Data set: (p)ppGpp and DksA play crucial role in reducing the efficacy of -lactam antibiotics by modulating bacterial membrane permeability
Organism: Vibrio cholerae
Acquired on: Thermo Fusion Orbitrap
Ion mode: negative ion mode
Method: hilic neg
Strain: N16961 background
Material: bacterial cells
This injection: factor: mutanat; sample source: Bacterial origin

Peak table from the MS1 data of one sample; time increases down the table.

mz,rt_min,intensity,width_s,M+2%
604.783,12.15,4.5e3,104,-
670.838,12.18,6.1e3,256,-
123.009,12.18,5.3e3,393,-
492.855,12.21,5.7e3,132,-
221.067,12.21,5.5e3,208,-
312.927,12.24,4.8e3,60,-
139.051,12.27,5.0e3,60,-
194.956,12.27,4.9e3,60,-
306.853,12.27,4.7e3,132,-
270.216,12.27,4.7e3,53,-
232.837,12.27,4.6e3,97,-
236.971,12.30,5.2e3,173,-
514.818,12.30,5.0e3,107,-
624.747,12.30,4.7e3,84,-
141.030,12.30,4.6e3,32,-
82.030,12.30,4.5e3,127,-
143.071,12.33,2.9e4,10,-
426.801,12.33,4.7e3,21,-
127.001,12.36,3.8e4,28,-
522.779,12.36,5.4e3,91,-
346.928,12.36,4.4e3,25,-
392.880,12.39,2.7e4,731,-
125.900,12.39,5.0e3,95,-
120.928,12.39,4.8e3,95,-
157.051,12.39,4.6e3,40,-
330.898,12.41,5.6e3,69,-
123.028,12.41,5.5e3,65,-
214.950,12.41,4.4e3,16,-
140.035,12.44,5.6e3,77,-
119.025,12.47,7.8e3,24,-
408.946,12.47,4.8e3,21,-
410.826,12.47,4.8e3,46,-
298.157,12.47,4.7e3,12,-
410.768,12.50,4.4e3,12,-
248.869,12.50,4.4e3,74,-
169.087,12.53,6.3e3,397,-
664.765,12.53,4.6e3,59,-
180.840,12.56,7.0e3,19,-
588.751,12.56,5.3e3,48,-
530.793,12.56,4.6e3,34,-
96.960,12.59,4.5e3,83,-
376.964,12.62,4.8e3,50,-
622.750,12.62,4.6e3,28,-
215.033,12.65,4.7e3,63,-
274.958,12.65,4.5e3,16,-
490.857,12.68,1.3e4,655,-
131.071,12.68,1.2e4,731,-
131.035,12.68,6.3e3,137,-
396.858,12.68,4.5e3,33,-
83.025,12.71,3.3e4,50,-
410.769,12.71,4.5e3,11,-
566.769,12.74,4.7e3,40,-
115.076,12.77,2.7e4,276,-
588.835,12.77,9.4e3,144,-
384.867,12.80,1.7e4,655,-
400.758,12.80,4.4e3,141,-
490.774,12.80,4.3e3,41,-
686.812,12.83,4.7e3,21,-
159.066,12.83,4.5e3,37,-
257.240,12.83,4.5e3,32,-
117.955,12.83,4.4e3,62,-
566.788,12.86,7.3e3,301,-
136.051,12.86,6.0e3,470,-
112.897,12.86,5.0e3,190,-
127.001,12.89,3.9e4,19,-
228.008,12.89,5.3e3,83,-
154.947,12.89,5.3e3,257,-
134.036,12.89,4.3e3,65,-
75.009,12.91,2.9e4,313,-
326.111,12.91,5.7e3,161,-
262.955,12.91,4.6e3,151,-
133.950,12.94,4.3e3,18,-
378.865,13.00,5.9e3,109,-
150.948,13.00,5.2e3,200,-
380.890,13.00,4.6e3,81,-
115.040,13.03,4.2e4,72,-
151.051,13.03,5.1e3,278,-
125.900,13.03,4.7e3,51,-
143.071,13.06,3.3e4,62,-
238.801,13.09,5.7e3,100,-
352.919,13.09,4.5e3,48,-
127.001,13.12,3.7e4,9,-
446.764,13.15,4.3e3,16,-
110.036,13.18,8.8e3,39,-
624.746,13.18,4.7e3,32,-
161.944,13.21,5.3e3,105,-
213.186,13.21,4.5e3,67,-
312.849,13.24,4.6e3,47,-
134.047,13.27,3.6e4,97,-
352.213,13.27,5.2e3,153,-
152.046,13.27,4.3e3,118,-
115.040,13.30,4.1e4,39,-
662.767,13.33,6.6e3,287,-
236.971,13.33,5.1e3,38,-
130.957,13.36,6.0e3,195,-
102.957,13.36,4.7e3,70,-
566.704,13.36,4.5e3,12,-
272.970,13.42,5.4e3,116,-
127.001,13.47,3.7e4,54,-
199.134,13.47,9.8e3,602,-
159.103,13.47,9.5e3,385,-
348.786,13.47,4.8e3,32,-
426.878,13.47,4.3e3,21,-
113.061,13.50,5.5e3,213,-
208.994,13.50,5.2e3,49,-
622.750,13.50,5.2e3,46,-
534.848,13.50,4.7e3,35,-
408.912,13.53,1.5e4,241,-
129.056,13.59,3.5e4,242,-
203.023,13.62,1.5e4,429,-
588.751,13.62,5.0e3,52,-
564.790,13.65,1.0e4,459,-
143.071,13.68,3.4e4,19,-
270.216,13.68,4.4e3,35,-
136.040,13.71,7.1e3,25,-
120.928,13.71,5.1e3,75,-
630.820,13.71,4.3e3,30,-
101.024,13.74,4.1e4,12,-
566.770,13.76,5.9e3,47,-
230.846,13.76,4.6e3,30,-
283.029,13.76,4.4e3,19,-
215.033,13.76,4.4e3,30,-
134.047,13.82,3.6e4,26,-
129.056,13.82,3.6e4,21,-
530.850,13.82,4.8e3,26,-
74.025,13.85,1.1e4,532,-
378.904,13.85,5.1e3,122,-
118.041,13.88,8.2e3,186,-
143.978,13.88,5.1e3,229,-
330.898,13.88,4.4e3,70,-
133.950,13.91,4.8e3,30,-
112.897,13.91,4.5e3,358,-
151.061,13.94,9.0e3,144,-
163.040,13.94,6.5e3,197,-
191.056,13.94,4.5e3,17,-
354.820,13.94,4.5e3,84,-
115.040,13.97,4.1e4,11,-
99.020,13.97,4.9e3,65,-
136.923,13.97,4.6e3,100,-
211.134,13.97,4.4e3,72,-
506.889,14.00,7.4e3,96,-
372.831,14.00,5.4e3,44,-
420.721,14.00,5.2e3,127,-
410.826,14.00,4.9e3,92,-
518.698,14.00,4.9e3,21,-
225.186,14.03,4.5e3,61,-
476.863,14.03,4.4e3,97,-
458.910,14.03,4.3e3,86,-
168.103,14.06,4.8e3,49,-
174.992,14.14,3.5e4,354,-
348.786,14.17,6.3e3,46,-
640.720,14.17,5.4e3,12,-
132.020,14.17,4.6e3,44,-
558.892,14.23,5.1e3,70,-
526.834,14.23,4.4e3,16,-
145.050,14.26,7.3e3,53,-
172.106,14.26,5.7e3,128,-
490.774,14.26,4.5e3,39,-
134.047,14.29,3.6e4,63,-
215.010,14.29,6.6e3,131,-
468.924,14.29,5.0e3,70,-
283.029,14.29,5.0e3,35,-
352.919,14.32,5.6e3,31,-
184.994,14.32,5.0e3,61,-
420.251,14.32,4.4e3,60,-
362.820,14.35,9.0e3,121,-
476.882,14.35,4.7e3,16,-
152.046,14.38,4.3e3,50,-
202.029,14.41,8.3e3,65,-
530.793,14.41,5.4e3,77,-
240.798,14.41,5.0e3,287,-
624.747,14.41,4.9e3,92,-
99.045,14.41,4.3e3,37,-
588.752,14.44,4.4e3,11,-
296.919,14.47,4.7e3,12,-
534.848,14.47,4.3e3,14,-
202.987,14.50,1.4e4,418,-
506.748,14.50,5.7e3,35,-
336.778,14.50,4.6e3,99,-
78.959,14.50,4.4e3,86,-
167.071,14.50,4.3e3,56,-
473.218,14.53,5.3e3,70,-
320.747,14.53,4.4e3,165,-
590.814,14.53,4.3e3,29,-
129.056,14.56,3.5e4,58,-
622.750,14.56,5.5e3,31,-
208.994,14.56,4.6e3,23,-
101.024,14.59,4.4e4,49,-
354.820,14.62,4.5e3,40,-
99.020,14.62,4.4e3,43,-
127.001,14.64,3.5e4,33,-
330.880,14.67,4.8e3,184,-
141.030,14.67,4.5e3,71,-
522.779,14.70,5.0e3,257,-
470.913,14.70,4.8e3,202,-
588.751,14.70,4.7e3,21,-
141.092,14.73,5.5e3,42,-
111.009,14.73,4.7e3,103,-
248.869,14.73,4.3e3,40,-
159.992,14.78,7.0e3,35,-
